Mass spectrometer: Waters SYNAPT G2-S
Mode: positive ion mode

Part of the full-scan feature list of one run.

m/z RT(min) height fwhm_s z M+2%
83.079 11.38 1.7e2 20 - -
219.208 11.38 1.6e2 12 - -
436.358 11.39 4.3e2 10 - -
398.171 11.39 3.3e2 6 - -
199.130 11.39 2.8e2 7 - -
586.438 11.39 2.7e2 7 - -
428.381 11.39 2.7e2 9 - -
230.140 11.39 2.5e2 14 - -
287.202 11.39 2.5e2 3 - -
460.208 11.39 2.4e2 4 - -
489.223 11.39 1.9e2 5 - -
208.950 11.39 1.8e2 4 - -
269.192 11.39 1.7e2 12 - -
309.153 11.39 1.3e2 6 - -
542.410 11.40 2.8e2 7 - -
785.312 11.40 2.3e2 9 - -
457.286 11.40 1.9e2 13 - -
341.202 11.40 1.7e2 7 - -
201.123 11.40 1.1e2 3 - -
217.157 11.40 9.8e1 7 - -
315.197 11.40 4.0e2 7 - -
170.092 11.40 2.2e2 21 - -
211.166 11.41 4.5e2 6 - -
818.404 11.41 3.6e2 10 - -
194.115 11.41 2.8e2 27 - -
223.168 11.41 2.6e2 24 - -
337.239 11.41 2.2e2 23 - -
172.129 11.41 1.9e2 10 - -
575.121 11.41 1.4e2 7 - -
109.069 11.45 3.9e2 6 - -
413.293 11.45 3.7e2 14 - -
125.100 11.45 3.5e2 5 - -
194.136 11.45 3.5e2 5 - -
90.500 11.45 3.3e2 9 - -
192.120 11.45 3.2e2 9 - -
181.104 11.45 2.8e2 27 - -
177.109 11.45 2.7e2 8 - -
190.105 11.45 2.5e2 17 - -
383.265 11.45 1.9e2 7 - -
139.092 11.45 1.8e2 11 - -
103.069 11.45 1.6e2 11 - -
563.246 11.46 3.7e2 5 - -
365.212 11.46 3.3e2 6 - -
324.198 11.46 2.7e2 6 - -
236.170 11.46 2.2e2 12 - -
338.347 11.46 2.1e2 18 - -
193.099 11.46 1.8e2 19 - -
267.195 11.46 1.2e2 7 - -
284.236 11.48 3.8e2 4 - -
373.193 11.48 3.8e2 6 - -
481.235 11.48 3.7e2 7 - -
465.258 11.48 3.5e2 7 - -
250.180 11.48 2.3e2 11 - -
330.086 11.48 1.7e2 9 - -
570.440 11.48 1.6e2 9 - -
824.362 11.49 3.4e2 10 - -
107.079 11.49 2.0e2 8 - -
237.074 11.49 1.7e2 8 - -
435.221 11.51 4.4e2 4 - -
350.258 11.51 3.2e2 14 - -
427.291 11.51 3.0e2 13 - -
163.144 11.51 2.3e2 16 - -
841.317 11.51 2.0e2 12 - -
465.248 11.51 2.0e2 9 - -
289.218 11.51 1.7e2 11 - -
165.986 11.53 3.7e2 13 - -
137.958 11.53 2.8e2 15 - -
281.101 11.53 2.4e2 4 - -
819.395 11.53 2.0e2 19 - -
279.233 11.53 1.9e2 10 - -
109.962 11.53 1.6e2 5 - -
146.974 11.53 1.3e2 12 - -
329.213 11.54 3.7e2 19 - -
197.127 11.54 2.0e2 10 - -
507.235 11.54 1.7e2 13 - -
597.253 11.54 1.7e2 10 - -
78.992 11.56 2.6e2 11 - -
167.014 11.56 2.5e2 25 - -
81.063 11.56 2.4e2 5 - -
321.208 11.56 2.1e2 14 - -
291.195 11.56 2.1e2 9 - -
222.125 11.56 1.7e2 8 - -
358.176 11.57 3.9e2 8 - -
440.370 11.57 2.6e2 4 - -
295.190 11.57 2.6e2 17 - -
295.203 11.57 2.4e2 3 - -
341.198 11.57 2.3e2 22 - -
445.324 11.57 2.0e2 5 - -
752.618 11.57 1.8e2 15 - -
231.135 11.57 1.6e2 7 - -
123.074 11.57 1.5e2 8 - -
273.110 11.57 1.3e2 6 - -
309.186 11.58 3.1e2 10 - -
271.169 11.58 2.2e2 7 - -
460.206 11.58 1.9e2 7 - -
125.065 11.58 1.8e2 7 - -
767.381 11.59 3.7e2 2 - -
542.457 11.59 3.2e2 3 - -
398.175 11.59 2.8e2 5 - -
199.167 11.59 2.4e2 4 - -
191.173 11.59 2.2e2 14 - -
229.142 11.59 1.9e2 6 - -
181.154 11.59 1.7e2 7 - -
662.298 11.60 4.0e2 7 - -
179.030 11.60 3.9e2 7 - -
823.343 11.60 3.6e2 10 - -
297.301 11.60 3.5e2 3 - -
577.203 11.60 3.0e2 3 - -
476.182 11.60 2.4e2 6 - -
415.145 11.60 2.0e2 11 - -
233.076 11.60 1.9e2 21 - -
285.185 11.60 1.8e2 19 - -
451.182 11.61 4.2e2 7 - -
783.355 11.61 4.2e2 25 1 -
286.099 11.61 3.8e2 3 - -
646.324 11.61 3.1e2 8 - -
183.109 11.61 3.0e2 13 - -
269.062 11.61 2.3e2 2 - -
199.177 11.61 2.2e2 10 - -
105.063 11.61 1.8e2 7 - -
284.239 11.61 1.7e2 8 - -
381.253 11.61 1.4e2 11 - -
90.500 11.61 3.1e2 18 - -
140.987 11.61 2.8e2 13 - -
356.303 11.61 1.5e2 8 - -
449.273 11.62 3.3e2 11 - -
157.078 11.62 2.7e2 9 - -
270.105 11.62 1.8e2 7 - -
167.982 11.62 1.7e2 9 - -
125.101 11.66 3.8e2 8 - -
137.076 11.66 3.2e2 11 - -
180.120 11.66 3.1e2 11 - -
165.070 11.66 2.5e2 13 - -
128.113 11.66 2.4e2 7 - -
227.200 11.66 2.3e2 14 - -
175.094 11.66 2.2e2 11 - -
213.108 11.66 2.2e2 10 - -
166.093 11.66 2.0e2 16 - -
326.223 11.66 1.8e2 9 - -
107.053 11.66 1.7e2 8 - -
372.195 11.68 3.8e2 8 - -
631.414 11.68 2.9e2 5 - -
312.328 11.68 2.8e2 16 - -
179.102 11.68 2.2e2 8 - -
279.235 11.68 1.7e2 8 - -
189.160 11.68 1.5e2 10 - -
609.402 11.71 4.4e2 10 - -
247.204 11.71 4.1e2 6 - -
269.209 11.71 3.9e2 13 - -
193.118 11.71 3.7e2 9 - -
395.219 11.71 3.6e2 9 - -
169.028 11.71 3.0e2 6 - -
265.215 11.71 2.7e2 8 - -
301.081 11.71 2.5e2 9 - -
253.214 11.71 2.2e2 37 - -
175.107 11.71 2.2e2 13 - -
293.157 11.71 1.9e2 11 - -
243.884 11.74 3.7e2 33 - -
207.171 11.74 3.7e2 10 - -
159.112 11.74 3.7e2 10 - -
313.164 11.74 3.3e2 7 - -
117.063 11.74 2.7e2 8 - -
195.026 11.74 2.6e2 14 - -
149.126 11.74 1.8e2 9 - -
209.187 11.75 4.0e2 52 - -
160.120 11.75 3.8e2 6 - -
192.120 11.75 3.5e2 10 - -
83.078 11.75 2.7e2 20 - -
980.651 11.75 2.4e2 7 - -
139.094 11.75 2.0e2 11 - -
131.080 11.75 2.0e2 13 - -
237.181 11.75 1.6e2 8 - -
87.998 11.76 3.1e2 42 - -
241.066 11.76 2.8e2 11 - -
218.151 11.76 2.6e2 11 - -
311.200 11.76 2.5e2 8 - -
621.350 11.76 2.0e2 10 - -
175.143 11.76 1.5e2 13 - -
649.255 11.76 1.4e2 4 - -
359.176 11.77 2.7e2 13 - -
119.079 11.77 2.5e2 37 - -
321.244 11.77 2.3e2 11 - -
267.157 11.77 2.3e2 8 - -
284.331 11.77 1.7e2 16 - -
468.800 11.79 3.1e2 5 2 -
95.079 11.79 3.1e2 57 - -
179.031 11.79 2.4e2 21 - -
117.954 11.79 2.2e2 24 - -
219.134 11.79 2.1e2 7 - -
101.958 11.79 1.9e2 33 - -
237.075 11.79 1.7e2 13 - -
413.224 11.79 1.4e2 10 - -
251.090 11.80 4.2e2 6 - -
451.291 11.80 3.7e2 8 - -
402.364 11.80 2.7e2 44 - -
467.261 11.80 2.6e2 4 - -
501.804 11.80 2.6e2 8 2 -
213.146 11.80 2.4e2 13 - -
282.280 11.80 2.3e2 21 - -
491.315 11.80 2.2e2 5 - -
